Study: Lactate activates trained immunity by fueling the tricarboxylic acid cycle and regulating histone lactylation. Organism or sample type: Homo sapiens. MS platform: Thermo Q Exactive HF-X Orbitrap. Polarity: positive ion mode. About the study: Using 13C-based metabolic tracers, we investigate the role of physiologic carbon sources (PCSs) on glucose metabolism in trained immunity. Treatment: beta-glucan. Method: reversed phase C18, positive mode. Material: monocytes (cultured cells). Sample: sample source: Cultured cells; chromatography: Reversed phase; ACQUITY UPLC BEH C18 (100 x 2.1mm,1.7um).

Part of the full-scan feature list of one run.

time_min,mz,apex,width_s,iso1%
6.76,369.2268,2.9e4,15,-
6.76,223.1304,2.7e4,10,-
6.78,167.1067,2.5e5,5,11
6.78,268.1881,1.6e5,5,13
6.78,185.1173,1.4e5,5,-
6.78,236.1622,1.3e5,5,-
6.78,207.0993,8.3e4,5,-
6.78,195.0993,6.9e4,5,-
6.78,394.2220,6.5e4,5,-
6.78,179.1431,5.3e4,6,-
6.78,399.1774,4.7e4,6,-
6.78,259.2378,4.4e4,5,-
6.78,386.2533,2.8e4,9,-
6.78,173.1173,2.4e4,6,-
6.78,329.1604,2.2e4,7,-
6.80,391.2093,1.1e5,10,18
6.80,209.1173,5.8e4,7,-
6.80,377.1954,2.1e4,6,-
6.80,333.1917,1.6e4,6,-
6.82,276.1744,1.7e4,6,-
6.83,331.1762,1.2e5,15,17
6.83,295.1723,6.2e4,5,-
6.83,288.2530,2.3e4,4,-
6.83,353.1579,1.7e4,13,-
6.84,349.2369,2.0e5,4,24
6.84,340.2301,1.1e5,8,18
6.84,151.0755,7.7e4,5,-
6.87,216.1958,2.9e5,5,12
6.87,324.2253,1.5e5,5,-
6.87,270.2174,1.5e5,5,15
6.87,227.2117,1.1e5,4,-
6.87,238.1776,1.0e5,4,-
6.87,337.1977,5.0e4,3,-
6.87,198.1854,3.4e4,4,-
6.87,228.2321,3.0e4,8,-
6.87,203.1044,2.6e4,8,-
6.87,235.1301,2.0e4,17,-
6.87,163.1480,1.9e4,5,-
6.87,243.1591,1.8e4,19,-
6.89,223.1329,5.1e4,11,-
6.89,245.1146,4.7e4,5,-
6.89,343.6795,2.6e4,9,-
6.89,171.1169,2.4e4,4,-
6.90,178.1227,1.6e5,5,-
6.90,203.1279,1.1e5,8,10
6.90,211.1305,1.0e5,9,12
6.90,245.1356,4.0e4,9,-
6.90,249.1486,3.9e4,33,-
6.90,267.1590,3.7e4,5,-
6.90,189.1123,3.4e4,9,-
6.90,307.1510,2.3e4,7,-
6.90,323.0798,2.1e4,5,-
6.90,339.0522,2.0e4,7,-
6.90,309.1667,1.9e4,6,-
6.90,277.0831,1.8e4,10,-
6.90,269.1354,1.6e4,7,-
6.90,156.1384,1.6e4,39,-
6.92,257.2222,1.2e5,5,-
6.92,231.1413,9.6e4,4,-
6.92,192.1384,6.2e4,6,-
6.92,279.2040,5.4e4,5,-
6.92,244.2271,3.4e4,5,-
6.92,211.0942,2.8e4,6,-
6.92,331.1902,2.6e4,6,-
6.93,337.2370,3.1e4,5,-
6.93,276.1988,2.9e4,34,-
6.93,367.2112,2.3e4,55,-
6.95,280.1576,5.9e4,4,-
6.96,241.1408,4.9e4,5,-
6.97,213.1463,5.6e4,7,-
6.97,239.0308,2.8e4,4,-
6.97,346.2585,2.3e4,4,-
6.99,231.1592,6.6e4,5,-
6.99,217.1436,6.1e4,5,-
6.99,334.2950,5.3e4,5,-
6.99,277.1546,3.6e4,6,-
6.99,245.1747,2.5e4,4,-
7.01,202.2168,2.1e5,4,13
7.01,223.0967,1.3e5,4,13
7.01,245.0785,1.2e5,4,-
7.01,225.1486,2.8e4,39,-
7.01,268.1543,2.4e4,4,-
7.01,387.2025,1.8e4,9,-
7.02,232.1908,1.1e5,4,-
7.02,254.1726,5.3e4,4,-
7.02,193.1225,5.2e4,7,16
7.02,289.1408,4.6e4,7,-
7.02,231.1381,4.0e4,8,-
7.02,184.1698,3.0e4,4,-
7.02,389.1951,1.7e4,133,-
7.03,369.2035,1.1e5,4,24
7.03,392.2795,2.6e4,3,-
7.04,262.2376,2.6e5,4,15
7.04,314.2324,1.9e5,4,19
7.04,181.1225,1.6e5,4,13
7.04,388.2269,1.3e5,4,30
7.04,199.1330,8.3e4,4,-
7.04,315.1337,6.9e4,10,21
7.04,221.1149,4.3e4,4,-
7.04,173.1650,3.0e4,4,-
7.04,186.1855,2.5e4,4,-
7.04,306.2637,2.4e4,3,-
7.06,159.9692,1.7e4,18,-
7.07,200.1647,5.5e4,5,-
7.07,349.1871,3.3e4,4,-
7.07,233.1108,3.0e4,4,-
7.07,223.1305,2.9e4,12,-
7.07,225.1962,2.8e4,4,-
7.07,282.1699,1.7e4,9,-
7.09,269.1858,3.7e4,7,-
7.09,183.1170,2.5e4,4,-
7.09,382.2584,2.0e4,9,-
7.10,213.1487,8.1e4,5,-
7.10,253.1406,4.0e4,4,-
7.12,307.0962,2.7e5,5,21
7.12,175.1119,1.4e5,4,-
7.12,225.6053,9.8e4,5,27
7.12,329.0781,4.5e4,5,-
7.12,348.1624,2.6e4,3,-
7.12,355.1900,2.0e4,77,-
7.13,257.1747,4.3e4,4,-
7.13,336.1625,3.6e4,3,-
7.13,275.1851,2.4e4,4,-
7.13,297.1667,2.4e4,3,-
7.13,336.2317,2.0e4,4,-
7.14,307.1761,1.2e5,4,-
7.14,207.1381,6.3e4,8,-
7.14,267.2066,3.6e4,3,-
7.14,329.1579,2.2e4,3,-
7.14,230.2114,1.9e4,5,-
7.14,331.1762,1.8e4,3,-
7.15,265.1037,1.4e5,4,-
7.15,240.1594,8.1e4,4,-
7.15,376.2015,7.5e4,9,28
7.15,225.1486,6.0e4,6,-
7.15,245.1145,5.7e4,4,-
7.15,247.1299,3.1e4,4,-
7.15,295.1902,1.9e4,13,-
7.17,180.1359,1.9e5,4,-
7.17,388.2266,5.0e4,4,-
7.17,347.2073,3.9e4,6,-
7.17,339.1950,3.4e4,54,-
7.17,251.1255,2.6e4,7,-
7.17,235.1326,2.1e4,15,-
7.19,289.2482,2.0e5,6,-
7.19,198.1853,5.8e4,4,-
7.19,180.1747,5.4e4,4,-
7.19,228.1593,3.8e4,6,-
7.19,245.1745,3.4e4,6,-
7.19,258.2061,3.4e4,6,-
7.19,169.0860,2.6e4,66,-
7.19,268.1540,2.5e4,6,-
7.20,255.1589,2.5e5,4,-
7.20,207.1413,1.2e5,4,-
7.20,272.1853,7.2e4,4,-
7.20,217.1434,6.6e4,7,-
7.20,277.1404,5.3e4,4,-
7.20,200.1646,5.0e4,9,-
7.20,239.1252,3.7e4,7,-
7.20,195.1016,3.3e4,7,-
7.20,229.1226,2.7e4,6,-
7.20,241.1404,2.7e4,7,-
7.22,179.1067,8.2e4,20,-
7.22,328.2477,4.1e4,6,-
7.22,395.2402,3.5e4,15,-
7.25,318.2786,2.7e5,5,-
7.25,219.1743,9.7e4,6,-
7.25,321.1665,4.6e4,14,-
7.25,316.2113,3.0e4,8,-
7.25,228.1842,2.0e4,6,-
7.28,242.2112,2.4e5,7,-
7.28,243.1952,1.7e5,7,17
7.28,268.1879,1.6e5,8,-
7.28,323.2072,1.2e5,7,-
7.28,266.2298,1.0e5,7,-
7.28,298.1774,9.6e4,7,-
7.28,187.1118,9.3e4,7,-
7.28,266.1514,6.4e4,7,-
7.28,201.1486,4.7e4,13,-
7.28,229.1798,4.2e4,7,-
7.28,151.1482,3.7e4,8,-
7.28,177.1638,3.1e4,7,-
7.28,160.9533,2.3e4,228,-
7.28,247.1329,2.0e4,13,-
7.31,279.0930,1.4e5,5,-
7.31,355.2369,3.8e4,23,-
7.31,333.1918,2.9e4,13,-
7.31,388.2688,2.6e4,28,-
7.31,328.6467,2.4e4,14,-
7.31,300.1259,2.1e4,8,-
7.31,336.6327,1.9e4,9,-
7.33,225.1486,9.1e4,9,-
7.33,361.1979,3.4e4,14,-
7.33,359.1824,2.9e4,24,-
7.33,337.6330,1.6e4,15,-
7.33,193.0860,1.6e4,16,-
7.33,337.1981,1.6e4,7,-
7.36,274.2737,2.0e5,7,18
7.36,246.1156,9.8e4,10,-
7.36,215.1753,6.1e4,7,-
